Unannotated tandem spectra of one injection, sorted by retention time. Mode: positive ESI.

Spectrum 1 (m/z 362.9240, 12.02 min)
243.0963  15; 237.0442  4; 164.0767  16; 163.0733  100; 159.9709  6; 158.9620  21; 129.0197  5; 106.0386  14; 105.0340  49; 103.0025  4; 90.9774  6; 89.0601  6

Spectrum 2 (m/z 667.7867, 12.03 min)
667.7850  100; 665.5660  79; 664.5539  71; 621.4194  27; 563.3758  20; 505.3281  38; 447.2959  32; 438.2884  34; 389.2468  32; 365.1317  26; 233.1707  25; 175.1317  24; 157.1204  29; 117.0912  24

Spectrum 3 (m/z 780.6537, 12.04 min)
780.6494  38; 777.6111  13; 554.3802  8; 544.8422  8; 497.3110  14; 297.2791  26; 283.2611  9; 256.2394  24; 255.2301  100; 233.2267  10; 177.1136  13; 154.0947  10; 151.1070  11; 107.0874  9

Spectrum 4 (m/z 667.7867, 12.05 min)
667.7908  100; 665.5607  65; 664.5556  36; 621.4181  23; 563.3782  23; 545.3657  20; 505.3362  40; 467.3059  24; 447.2889  41; 438.2866  27; 389.2495  27; 365.1311  22; 186.1225  32; 175.1332  29

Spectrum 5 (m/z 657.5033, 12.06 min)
657.5074  21; 655.4942  4; 649.4145  4; 505.3319  5; 459.3679  7; 429.2744  5; 377.3311  4; 365.1303  5; 311.2931  14; 310.2780  34; 309.2791  100; 157.1228  8; 133.0853  5

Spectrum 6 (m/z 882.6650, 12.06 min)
882.6729  100; 880.7329  18; 880.6369  24; 879.7529  21; 879.6780  33; 761.5719  10; 690.9821  12; 543.4312  23; 541.4197  21; 525.3458  16; 439.7855  12; 393.2831  11; 337.0977  11; 311.2924  12

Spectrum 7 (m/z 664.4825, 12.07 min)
621.4164  67; 563.3727  36; 506.3337  35; 505.3336  69; 467.3084  30; 447.2929  73; 389.2532  55; 291.2163  29; 233.1744  100; 215.1459  35; 186.1233  44; 175.1323  99; 157.1218  58; 117.0906  78

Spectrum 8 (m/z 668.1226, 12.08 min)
668.1218  100; 665.5481  57; 664.5511  32; 621.4144  44; 563.3770  45; 505.3329  56; 447.2929  34; 389.2519  37; 380.2459  48; 371.2425  32; 365.1336  37; 186.1228  38; 175.1321  37; 157.1217  35

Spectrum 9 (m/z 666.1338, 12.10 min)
664.5523  65; 663.5500  100; 621.4165  40; 563.3744  30; 505.3316  26; 467.3023  14; 447.2896  42; 438.2835  14; 389.2480  25; 291.2169  17; 233.1740  31; 186.1220  22; 175.1324  35; 117.0918  26

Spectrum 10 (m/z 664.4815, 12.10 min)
621.4177  79; 564.3788  30; 563.3727  51; 505.3333  52; 447.2918  85; 409.2650  48; 389.2480  63; 365.1371  32; 302.2039  30; 233.1739  94; 186.1221  44; 175.1315  100; 157.1203  36; 117.0909  64

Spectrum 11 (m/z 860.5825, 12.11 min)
858.6588  11; 794.5986  11; 793.6013  50; 792.5917  100; 737.5055  6; 563.3812  6; 555.3729  7; 543.4299  6; 525.3428  9; 505.3266  6; 447.2861  11; 327.2247  7; 267.1810  7; 235.1878  7

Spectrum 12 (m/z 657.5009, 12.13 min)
657.4994  23; 655.5291  7; 505.3365  5; 459.3813  4; 447.2894  8; 311.2920  11; 310.2810  22; 309.2780  100; 233.1788  5; 175.1346  8; 117.0914  5

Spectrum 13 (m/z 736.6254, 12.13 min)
733.5438  10; 463.3517  7; 454.3045  10; 453.2935  13; 429.2775  8; 399.2297  8; 297.2758  23; 283.2592  12; 256.2317  23; 255.2292  100; 181.0341  7; 177.1129  11; 133.0823  14; 111.0783  7

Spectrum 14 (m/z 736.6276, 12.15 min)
734.6157  7; 734.5777  7; 733.6055  7; 602.4978  8; 575.3784  7; 487.2939  6; 453.2985  12; 297.2711  16; 284.2666  12; 283.2621  19; 256.2637  9; 256.2328  24; 255.2308  100; 133.0868  9

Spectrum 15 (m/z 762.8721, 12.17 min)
760.5776  28; 759.5489  27; 737.5023  57; 621.4156  25; 554.3775  25; 505.3342  44; 447.2939  32; 438.2884  30; 389.2500  30; 233.1718  88; 186.1221  30; 175.1327  100; 157.1217  48; 117.0880  27

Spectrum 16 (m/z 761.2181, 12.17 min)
759.5805  56; 737.5013  32; 679.4606  40; 621.4178  43; 563.3710  45; 505.3362  30; 447.2888  44; 389.2552  35; 291.2169  39; 273.1853  42; 233.1727  59; 175.1311  100; 157.1199  45; 117.0909  39

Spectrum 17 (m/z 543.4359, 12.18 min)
543.4363  17; 365.1367  13; 338.1043  6; 337.1045  10; 327.1506  7; 283.2552  18; 260.1771  7; 259.1662  100; 257.1473  11; 226.9527  8; 158.9609  13; 136.1257  14; 95.0769  8; 91.0586  6

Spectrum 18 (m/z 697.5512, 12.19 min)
697.5560  100; 695.6462  6; 695.5576  25; 694.5889  7; 632.4651  7; 631.4711  7; 411.2433  7; 385.2021  8; 337.0946  9; 311.2973  7; 310.2731  9; 309.2759  16; 255.2305  6; 207.1388  10

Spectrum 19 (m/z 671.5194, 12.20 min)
671.5194  30; 669.5054  13; 669.4821  11; 669.1258  9; 668.7894  23; 668.4633  42; 668.1196  60; 667.7849  100; 603.5156  15; 602.5084  17; 388.2583  12; 387.2481  38; 329.2465  13; 311.2930  15

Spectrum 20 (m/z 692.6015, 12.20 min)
692.5966  17; 689.5134  19; 667.7836  14; 667.4595  41; 439.3083  9; 404.2458  10; 383.2217  10; 311.2997  21; 309.2780  28; 283.2615  31; 256.2397  14; 255.2302  100; 183.1050  10; 133.1039  10

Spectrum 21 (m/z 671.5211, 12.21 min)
671.5157  87; 669.5261  16; 669.4727  16; 668.7894  59; 668.4582  100; 668.1185  88; 667.7860  99; 667.4500  23; 602.5123  31; 388.2501  21; 387.2474  98; 386.2334  21; 383.2243  16; 309.2811  18

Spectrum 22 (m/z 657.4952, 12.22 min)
655.5276  9; 655.4899  6; 654.5210  8; 621.4061  5; 564.3824  5; 438.2835  4; 343.1847  4; 310.2806  20; 309.2773  100; 233.1732  11; 175.1329  6

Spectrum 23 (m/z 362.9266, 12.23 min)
303.1492  6; 264.2981  5; 243.0950  11; 226.9523  8; 199.1473  5; 164.0788  29; 163.0744  100; 158.9673  12; 156.1154  5; 106.0382  7; 105.0330  34; 105.0124  6

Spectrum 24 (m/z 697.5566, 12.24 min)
697.5523  100; 695.5800  24; 695.5258  15; 694.6367  11; 694.5864  16; 631.4653  8; 413.2699  9; 411.2397  8; 401.2221  11; 387.2521  10; 311.2928  17; 310.2762  10; 218.9196  12; 147.1195  7

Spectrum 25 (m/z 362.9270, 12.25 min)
361.1447  6; 361.1119  7; 334.2159  6; 303.1229  7; 243.1000  19; 184.8858  7; 164.0786  23; 163.0753  100; 158.9609  8; 157.9928  9; 121.0773  6; 109.1034  7; 106.0368  11; 105.0335  81

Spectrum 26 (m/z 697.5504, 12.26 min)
697.5568  100; 695.5750  55; 695.5291  22; 694.5986  9; 631.4605  9; 401.2255  9; 387.2494  11; 385.2367  10; 383.2126  15; 311.2939  10; 309.2803  16; 256.2360  18; 209.1142  8; 179.1432  10

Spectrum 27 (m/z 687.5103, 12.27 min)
687.5106  64; 685.5046  21; 684.5330  26; 668.1226  38; 667.7790  21; 667.4532  40; 666.6286  16; 661.9530  12; 404.2564  19; 403.2467  100; 297.2743  13; 283.2639  15; 175.1284  11; 139.1227  12

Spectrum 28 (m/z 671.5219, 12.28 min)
671.5188  94; 669.5096  14; 668.7964  22; 668.4555  63; 668.1179  80; 667.7888  75; 667.4524  14; 389.2247  9; 388.2552  12; 387.2516  100; 311.2929  12; 309.2804  13; 283.2579  15; 243.1332  9

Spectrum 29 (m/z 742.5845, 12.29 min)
742.5865  100; 740.6225  34; 739.5966  60; 621.4443  19; 455.3072  30; 432.2770  19; 412.3680  27; 397.3878  42; 371.2401  19; 307.2641  35; 277.1385  21; 255.2316  24; 226.9524  30; 207.1389  21

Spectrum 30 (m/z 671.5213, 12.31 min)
671.5169  51; 669.1329  5; 668.7894  16; 668.4526  45; 668.1222  42; 667.7781  35; 667.4504  6; 621.4111  6; 389.2402  8; 388.2541  26; 387.2500  100; 366.1358  8; 327.2274  5; 309.2743  5

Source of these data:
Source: Homo sapiens
Acquired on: maXis
Study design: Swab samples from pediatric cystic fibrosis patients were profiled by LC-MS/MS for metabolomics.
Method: maXis LC-MS/MS
Clinical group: pediatric cystic fibrosis
Title: Pediatric CF samples
